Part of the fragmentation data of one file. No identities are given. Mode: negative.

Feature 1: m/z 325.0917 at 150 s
325.092=100

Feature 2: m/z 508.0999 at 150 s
508.100=100

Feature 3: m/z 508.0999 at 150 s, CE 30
72.478=46
96.863=59
125.021=100
289.070=52

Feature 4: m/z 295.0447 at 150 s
295.045=100

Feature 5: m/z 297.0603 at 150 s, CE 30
75.006=5
135.027=100
161.021=3
179.032=5
297.059=2

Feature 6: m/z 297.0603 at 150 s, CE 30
72.207=20
96.862=26
135.027=100

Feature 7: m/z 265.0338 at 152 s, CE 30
177.053=100

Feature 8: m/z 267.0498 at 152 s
161.021=5
221.043=2
267.050=100

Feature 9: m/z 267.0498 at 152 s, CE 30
96.862=9
105.016=100
161.022=37

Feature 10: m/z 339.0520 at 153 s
337.053=2
339.052=100

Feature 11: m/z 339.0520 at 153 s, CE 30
59.012=66
85.027=37
96.860=44
113.022=62
284.030=100
285.039=46
287.046=29

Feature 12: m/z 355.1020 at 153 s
355.102=100

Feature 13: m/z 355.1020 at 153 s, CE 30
160.014=35
175.037=100
193.048=81

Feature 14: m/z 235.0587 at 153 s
235.059=100

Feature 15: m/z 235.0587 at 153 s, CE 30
96.860=7
119.047=89
145.027=17
147.042=29
161.021=52
163.037=100

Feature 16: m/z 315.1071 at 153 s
315.108=100

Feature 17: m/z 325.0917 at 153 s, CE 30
73.096=100

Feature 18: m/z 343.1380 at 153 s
343.138=100

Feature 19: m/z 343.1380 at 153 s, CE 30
59.011=100
96.858=24
343.137=36

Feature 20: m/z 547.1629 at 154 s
547.163=100

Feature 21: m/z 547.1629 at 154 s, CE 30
73.140=74
96.858=100
339.107=77

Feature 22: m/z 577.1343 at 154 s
305.068=20
306.071=2
577.135=100

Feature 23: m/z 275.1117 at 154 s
275.112=100

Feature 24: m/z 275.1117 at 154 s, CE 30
59.012=62
171.100=100

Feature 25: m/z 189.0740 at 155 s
127.074=94
128.077=5
171.064=100
172.066=6
189.074=47

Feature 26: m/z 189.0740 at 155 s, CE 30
59.012=25
96.857=35
96.864=18
127.073=77
129.052=100
189.075=15

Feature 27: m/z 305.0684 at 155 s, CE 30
59.012=16
96.860=17
96.957=59
225.110=27
305.068=100

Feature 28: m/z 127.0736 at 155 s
127.074=100

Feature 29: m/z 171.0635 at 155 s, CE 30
59.012=3
109.063=9
127.073=100

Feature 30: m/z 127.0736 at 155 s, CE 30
127.073=100

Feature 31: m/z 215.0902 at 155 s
127.074=94
128.077=5
171.064=100
172.066=6
173.079=21
215.090=55

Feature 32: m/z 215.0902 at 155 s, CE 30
59.011=16
111.042=9
173.079=100

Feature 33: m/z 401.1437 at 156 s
401.144=100

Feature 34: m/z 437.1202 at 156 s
437.120=100

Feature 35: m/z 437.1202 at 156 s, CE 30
96.856=54
96.863=100
401.143=40
437.116=42

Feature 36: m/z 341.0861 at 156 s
341.086=100

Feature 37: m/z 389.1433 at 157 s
389.144=100

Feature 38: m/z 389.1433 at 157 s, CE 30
96.861=100

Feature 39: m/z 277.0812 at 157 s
276.086=1
277.081=100

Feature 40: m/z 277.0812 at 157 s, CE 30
96.863=22
130.063=55
144.043=19
146.058=28
174.053=81
190.048=100

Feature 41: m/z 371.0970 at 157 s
371.097=100

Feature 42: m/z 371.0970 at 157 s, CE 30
371.096=100

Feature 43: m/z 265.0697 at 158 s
235.059=71
236.062=8
239.057=3
265.070=100

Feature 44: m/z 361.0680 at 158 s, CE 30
96.862=71
265.071=100

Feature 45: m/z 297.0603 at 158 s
297.060=100

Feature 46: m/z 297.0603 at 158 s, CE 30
75.006=6
96.861=3
135.027=100
161.021=3
179.032=4
297.060=3

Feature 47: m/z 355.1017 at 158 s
355.102=100

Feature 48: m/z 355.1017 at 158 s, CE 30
96.860=100

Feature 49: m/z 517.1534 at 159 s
517.154=100

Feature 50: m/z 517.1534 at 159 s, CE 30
96.860=63
161.022=100
517.153=80

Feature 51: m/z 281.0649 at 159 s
281.065=100

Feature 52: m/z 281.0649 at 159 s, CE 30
119.032=100

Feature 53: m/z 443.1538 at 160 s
443.154=100

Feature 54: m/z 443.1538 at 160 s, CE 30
72.195=54
96.861=100

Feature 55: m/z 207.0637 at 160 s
207.064=100

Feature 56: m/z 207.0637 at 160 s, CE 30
96.857=6
96.864=4
135.042=100
146.035=4
148.050=7
151.037=3
162.029=6
162.980=8
163.037=16
164.045=11
174.029=18
177.053=8
192.040=32
207.063=25

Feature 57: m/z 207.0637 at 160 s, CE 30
96.862=5
118.990=7
135.042=100
151.037=6
162.029=8
162.980=11
163.037=20
164.044=12
174.029=22
177.052=8
192.040=37
207.063=27

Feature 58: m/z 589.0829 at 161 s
177.017=100
178.019=6
293.030=50
294.033=5
589.083=37

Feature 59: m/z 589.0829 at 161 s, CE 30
72.197=69
96.859=100
133.027=67
177.016=85

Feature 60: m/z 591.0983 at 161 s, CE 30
96.863=9
115.001=15
133.011=100
135.042=11
179.031=26
295.045=16

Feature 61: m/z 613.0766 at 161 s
177.017=100
178.019=6
293.030=50
294.033=5
613.077=5

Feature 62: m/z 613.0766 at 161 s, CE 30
72.585=62
96.860=100

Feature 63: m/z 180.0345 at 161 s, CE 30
96.858=4
135.042=12
136.046=100
180.035=20

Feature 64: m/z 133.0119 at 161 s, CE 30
71.011=65
96.863=34
115.001=100
115.917=14
133.011=18

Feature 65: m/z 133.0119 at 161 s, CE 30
71.011=68
96.862=18
115.001=100
133.012=25

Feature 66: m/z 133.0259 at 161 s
133.012=100
133.026=50

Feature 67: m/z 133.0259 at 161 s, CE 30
71.012=70
72.991=12
89.022=7
95.048=4
105.032=10
115.001=100
133.027=10

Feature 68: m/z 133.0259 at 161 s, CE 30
71.011=72
72.991=12
89.022=8
96.858=12
105.032=7
115.001=100
115.917=8
133.027=8

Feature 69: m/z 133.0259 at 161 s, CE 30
71.011=75
72.991=17
96.862=13
115.001=100
115.918=19

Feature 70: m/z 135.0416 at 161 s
133.012=100
133.026=50
135.042=6

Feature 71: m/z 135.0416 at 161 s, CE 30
134.034=16
135.042=100

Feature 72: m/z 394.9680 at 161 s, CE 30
72.932=64
96.858=83
116.926=100

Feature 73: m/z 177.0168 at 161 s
133.012=91
133.026=45
134.014=3
134.029=2
135.042=6
177.017=100

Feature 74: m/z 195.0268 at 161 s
133.012=91
133.026=45
134.014=3
135.042=6
177.017=100
178.019=6
180.035=5
195.027=3

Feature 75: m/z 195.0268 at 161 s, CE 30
96.856=8
96.863=16
105.032=10
123.042=12
130.989=12
133.026=100
136.014=9

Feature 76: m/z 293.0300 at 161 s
133.012=91
133.026=45
134.014=3
135.042=6
177.017=100
178.019=6
180.035=5
195.027=3
293.030=50

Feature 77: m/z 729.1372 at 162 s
729.138=100

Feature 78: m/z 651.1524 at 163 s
355.102=100
356.105=14
651.153=17

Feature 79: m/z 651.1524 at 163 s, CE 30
133.011=100
179.032=31
295.043=25

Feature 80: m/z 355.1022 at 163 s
333.058=1
355.102=100

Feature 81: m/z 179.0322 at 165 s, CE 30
134.985=2
135.042=100
179.032=17

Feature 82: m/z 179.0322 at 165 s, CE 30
90.995=13
96.863=3
134.985=33
135.042=100
179.032=22

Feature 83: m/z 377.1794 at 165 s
377.179=100

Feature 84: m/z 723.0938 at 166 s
723.095=100

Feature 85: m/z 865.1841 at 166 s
325.089=10
329.086=54
330.091=8
377.179=84
378.185=15
865.187=100

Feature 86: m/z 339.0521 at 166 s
339.052=100

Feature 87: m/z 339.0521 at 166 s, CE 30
59.012=22
71.011=10
85.027=29
95.011=9
96.860=28
113.021=40
230.030=7
251.035=13
285.038=100

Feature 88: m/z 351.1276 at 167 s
351.128=100

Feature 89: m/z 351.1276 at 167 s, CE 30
96.861=91
101.058=83
113.022=31
351.127=100

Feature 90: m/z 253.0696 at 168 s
253.069=100

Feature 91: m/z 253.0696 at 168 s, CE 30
134.035=71
149.058=38
211.058=100
